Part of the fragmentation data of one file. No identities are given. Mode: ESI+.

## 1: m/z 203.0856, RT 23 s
质荷比  相对强度
102.091  18.4
203.082  100.0

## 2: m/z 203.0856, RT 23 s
质荷比  相对强度
102.091  14.6
203.082  100.0

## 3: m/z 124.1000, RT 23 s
质荷比  相对强度
123.097  3.8
124.100  100.0

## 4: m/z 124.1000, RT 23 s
质荷比  相对强度
59.068  2.2
77.091  100.0
78.067  3.3
124.100  29.9

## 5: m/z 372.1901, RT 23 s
质荷比  相对强度
89.042  100.0
151.070  41.3

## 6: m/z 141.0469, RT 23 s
质荷比  相对强度
141.035  13.6
141.047  100.0
141.069  0.6
141.076  0.6

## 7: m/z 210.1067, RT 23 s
质荷比  相对强度
143.072  100.0

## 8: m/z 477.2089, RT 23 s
质荷比  相对强度
124.100  8.6
250.099  100.0

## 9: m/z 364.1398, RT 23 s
质荷比  相对强度
137.030  100.0
250.099  21.7

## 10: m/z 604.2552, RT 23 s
质荷比  相对强度
115.048  14.6
122.084  7.0
124.100  5.9
137.030  4.5
141.034  4.1
141.047  15.0
157.042  3.6
185.127  3.9
202.078  100.0
202.180  40.7
203.081  12.5
203.086  3.8
203.183  4.3
209.073  9.9
211.088  10.0
250.099  6.8
364.140  4.4
377.145  13.1

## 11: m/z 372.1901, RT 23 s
质荷比  相对强度
89.042  91.7
151.070  100.0

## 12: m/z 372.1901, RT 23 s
质荷比  相对强度
89.042  88.4
151.070  100.0

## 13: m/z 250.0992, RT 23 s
质荷比  相对强度
137.030  16.3
232.089  11.2
250.099  100.0

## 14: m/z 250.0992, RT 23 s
质荷比  相对强度
137.030  13.4
232.089  12.8
250.099  100.0

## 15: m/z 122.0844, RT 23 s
质荷比  相对强度
75.076  68.8
122.085  100.0

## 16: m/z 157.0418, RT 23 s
质荷比  相对强度
113.026  0.8
139.019  1.7
157.042  100.0

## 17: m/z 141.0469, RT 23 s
质荷比  相对强度
97.031  1.5
123.023  3.5
141.047  100.0

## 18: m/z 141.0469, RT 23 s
质荷比  相对强度
141.035  12.7
141.047  100.0
141.070  0.7
141.076  0.6

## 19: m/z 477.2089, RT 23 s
质荷比  相对强度
77.091  17.2
250.099  100.0

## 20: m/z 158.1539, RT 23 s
质荷比  相对强度
58.065  62.3
158.154  100.0

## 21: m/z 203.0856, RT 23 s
质荷比  相对强度
62.060  18.7
102.091  31.1
103.095  17.4
203.082  100.0

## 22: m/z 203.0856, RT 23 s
质荷比  相对强度
62.060  17.7
102.091  25.3
103.095  14.4
203.082  100.0

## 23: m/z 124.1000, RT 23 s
质荷比  相对强度
59.068  10.9
60.057  2.2
77.091  100.0
78.067  3.3
124.100  9.5

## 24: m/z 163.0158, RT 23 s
质荷比  相对强度
163.016  100.0
163.111  6.8

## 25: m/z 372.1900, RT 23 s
质荷比  相对强度
89.042  90.1
102.045  17.8
133.059  42.3
151.070  100.0
169.080  52.9
337.153  42.8
372.190  20.3

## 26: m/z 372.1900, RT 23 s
质荷比  相对强度
89.042  85.8
133.059  39.3
151.070  100.0
169.080  41.8
337.153  43.7

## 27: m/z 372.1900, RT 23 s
质荷比  相对强度
89.042  92.1
151.070  100.0

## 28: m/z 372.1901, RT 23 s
质荷比  相对强度
89.042  93.2
102.045  19.8
133.059  43.0
151.070  100.0
169.080  52.6
337.153  41.6
372.190  23.6

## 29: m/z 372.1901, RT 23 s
质荷比  相对强度
89.042  94.2
151.070  100.0

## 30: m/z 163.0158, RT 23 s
质荷比  相对强度
123.097  3.8
124.100  100.0
137.030  59.9
139.030  5.2
140.037  2.4
141.034  79.5
142.037  4.1
163.016  33.7

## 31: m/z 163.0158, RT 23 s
质荷比  相对强度
163.016  100.0
163.111  12.7

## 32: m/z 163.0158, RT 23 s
质荷比  相对强度
163.016  100.0
163.111  6.7

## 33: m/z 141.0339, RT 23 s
质荷比  相对强度
123.097  3.8
124.100  100.0
137.030  59.9
139.030  5.2
141.034  79.5

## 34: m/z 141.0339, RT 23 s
质荷比  相对强度
141.034  22.8
141.047  100.0
141.076  0.5

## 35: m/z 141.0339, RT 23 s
质荷比  相对强度
72.937  1.1
113.964  4.3
141.034  100.0

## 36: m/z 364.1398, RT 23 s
质荷比  相对强度
137.030  100.0
250.100  21.4

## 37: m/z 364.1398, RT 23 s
质荷比  相对强度
137.030  100.0
250.100  20.1

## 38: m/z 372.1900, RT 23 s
质荷比  相对强度
89.042  100.0
151.070  47.1

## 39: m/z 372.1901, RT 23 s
质荷比  相对强度
89.042  94.3
102.045  20.3
133.059  40.2
151.070  100.0
169.080  58.9
337.153  42.0
372.190  24.2

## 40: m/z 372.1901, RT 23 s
质荷比  相对强度
89.042  97.3
151.070  100.0

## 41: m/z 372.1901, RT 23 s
质荷比  相对强度
89.042  92.7
151.070  100.0

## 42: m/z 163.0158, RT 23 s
质荷比  相对强度
75.076  18.1
163.016  100.0

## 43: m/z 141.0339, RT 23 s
质荷比  相对强度
56.942  1.7
72.937  1.3
97.031  4.9
113.026  4.5
113.964  3.1
123.023  8.9
141.034  100.0

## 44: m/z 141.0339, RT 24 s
质荷比  相对强度
141.034  22.2
141.047  100.0

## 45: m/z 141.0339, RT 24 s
质荷比  相对强度
72.937  1.1
113.964  3.3
141.034  100.0

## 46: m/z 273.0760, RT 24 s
质荷比  相对强度
141.034  100.0

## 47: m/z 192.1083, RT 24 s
质荷比  相对强度
137.030  75.3
138.033  2.1
139.030  6.5
140.037  3.1
141.034  100.0
142.037  5.2
154.074  34.1
156.072  21.7
163.016  42.3
164.019  2.2
189.106  8.7
192.108  18.2

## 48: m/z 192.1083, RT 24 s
质荷比  相对强度
127.076  12.6
130.068  27.0
132.075  9.6
143.072  45.6
145.100  97.8
150.086  16.8
156.074  12.9
174.085  100.0
192.109  39.6

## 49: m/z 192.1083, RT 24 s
质荷比  相对强度
98.078  31.7
101.061  11.8
101.069  16.5
127.076  43.0
130.068  55.0
132.075  11.7
143.072  45.5
145.100  100.0
150.086  18.6
156.074  13.6
174.085  53.8

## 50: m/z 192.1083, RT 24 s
质荷比  相对强度
127.076  45.3
130.068  58.2
143.072  49.6
145.100  100.0
174.085  61.9

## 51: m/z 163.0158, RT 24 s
质荷比  相对强度
163.016  100.0
163.111  12.8

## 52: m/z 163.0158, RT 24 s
质荷比  相对强度
163.016  100.0
163.111  7.5

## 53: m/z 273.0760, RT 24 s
质荷比  相对强度
141.034  100.0

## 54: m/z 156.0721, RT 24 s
质荷比  相对强度
60.057  49.2
63.017  15.5
77.027  6.6
107.065  17.4
109.063  100.0
138.049  73.2
139.018  5.9
156.072  72.4

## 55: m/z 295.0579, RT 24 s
质荷比  相对强度
163.016  100.0
295.058  69.4

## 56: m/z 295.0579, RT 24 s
质荷比  相对强度
163.016  100.0
295.058  62.5

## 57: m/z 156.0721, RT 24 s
质荷比  相对强度
153.071  4.5
154.074  100.0
156.072  63.7

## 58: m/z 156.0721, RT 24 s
质荷比  相对强度
60.057  48.1
63.017  17.3
77.027  7.5
107.065  16.9
109.063  100.0
138.049  77.1
156.072  87.5

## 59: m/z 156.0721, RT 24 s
质荷比  相对强度
60.057  47.2
63.017  15.0
107.065  17.8
109.063  100.0
138.049  70.0
156.072  76.0

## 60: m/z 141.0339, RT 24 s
质荷比  相对强度
72.937  1.2
113.964  3.6
123.023  1.0
141.034  100.0

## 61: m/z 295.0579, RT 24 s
质荷比  相对强度
163.016  100.0
295.058  25.1

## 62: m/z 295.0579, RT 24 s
质荷比  相对强度
163.016  100.0
295.058  24.7

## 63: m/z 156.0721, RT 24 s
质荷比  相对强度
60.057  100.0
63.017  56.9
77.027  12.5
78.067  6.2
91.040  11.5
107.065  16.1
109.063  72.1
113.026  19.4
138.049  48.7
139.018  20.3
156.072  26.3

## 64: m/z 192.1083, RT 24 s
质荷比  相对强度
127.076  13.9
130.068  28.1
132.075  11.3
143.072  57.2
145.100  98.9
150.086  19.0
156.074  12.7
174.085  100.0
192.109  44.9

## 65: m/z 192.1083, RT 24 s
质荷比  相对强度
143.072  53.3
145.100  98.2
174.085  100.0
192.109  39.9

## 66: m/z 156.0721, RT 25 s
质荷比  相对强度
60.057  48.5
63.017  14.6
107.065  16.8
109.063  100.0
138.049  75.8
139.018  6.0
156.072  85.2

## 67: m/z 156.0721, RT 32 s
质荷比  相对强度
154.074  36.4
156.072  100.0

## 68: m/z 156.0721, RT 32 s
质荷比  相对强度
60.057  49.1
63.017  16.9
107.065  17.3
109.063  100.0
138.049  74.0
156.072  72.1

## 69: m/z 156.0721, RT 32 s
质荷比  相对强度
60.057  49.5
109.063  100.0
138.049  76.0
156.073  92.8

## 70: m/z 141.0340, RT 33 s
质荷比  相对强度
113.964  2.0
141.034  100.0

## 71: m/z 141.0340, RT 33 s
质荷比  相对强度
72.937  0.9
113.964  3.2
123.023  0.8
131.974  0.6
141.034  100.0

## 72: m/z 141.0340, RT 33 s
质荷比  相对强度
72.937  1.3
92.110  1.2
113.964  4.6
123.023  0.9
131.974  0.8
141.034  100.0

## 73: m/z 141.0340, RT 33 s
质荷比  相对强度
56.942  1.1
97.031  4.0
113.026  4.0
113.964  1.5
123.023  7.7
141.034  100.0

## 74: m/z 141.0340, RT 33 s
质荷比  相对强度
56.942  1.4
72.937  0.6
97.031  3.8
97.969  0.6
113.026  4.1
113.964  1.8
123.023  8.3
141.034  100.0
